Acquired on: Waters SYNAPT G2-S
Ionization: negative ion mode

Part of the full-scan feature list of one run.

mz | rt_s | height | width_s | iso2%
117.157 | 769 | 1.7e2 | 8 | -
134.062 | 769 | 1.6e2 | 22 | -
138.890 | 769 | 1.3e2 | 15 | -
166.062 | 770 | 3.1e2 | 10 | -
282.030 | 770 | 2.0e2 | 18 | -
436.784 | 770 | 1.9e2 | 38 | -
83.931 | 770 | 1.8e2 | 12 | -
159.892 | 770 | 1.8e2 | 38 | -
313.236 | 770 | 1.5e2 | 8 | -
137.025 | 771 | 5.4e2 | 14 | -
339.198 | 771 | 4.4e2 | 10 | -
180.973 | 771 | 3.5e2 | 8 | -
89.025 | 771 | 3.2e2 | 9 | -
309.003 | 771 | 2.7e2 | 9 | -
297.153 | 771 | 1.6e2 | 11 | -
178.903 | 771 | 1.6e2 | 13 | -
365.060 | 771 | 1.5e2 | 17 | -
465.053 | 771 | 1.3e2 | 12 | -
338.003 | 771 | 1.0e2 | 14 | -
128.036 | 772 | 3.2e2 | 15 | -
308.196 | 772 | 2.9e2 | 12 | -
93.035 | 772 | 2.5e2 | 16 | -
184.917 | 772 | 2.2e2 | 22 | -
316.778 | 772 | 2.1e2 | 48 | -
315.181 | 772 | 1.5e2 | 11 | -
208.012 | 772 | 1.5e2 | 7 | -
358.768 | 772 | 1.5e2 | 9 | -
371.243 | 772 | 1.3e2 | 11 | -
176.884 | 772 | 1.3e2 | 22 | -
251.050 | 773 | 4.8e2 | 8 | -
339.182 | 773 | 3.0e2 | 10 | -
353.200 | 773 | 2.5e2 | 16 | -
339.203 | 773 | 2.3e2 | 9 | -
234.819 | 773 | 2.0e2 | 4 | -
909.668 | 773 | 1.9e2 | 8 | -
174.863 | 773 | 1.7e2 | 28 | -
137.893 | 773 | 1.6e2 | 7 | -
397.332 | 773 | 1.6e2 | 11 | -
281.158 | 773 | 1.5e2 | 12 | -
324.814 | 773 | 1.4e2 | 8 | -
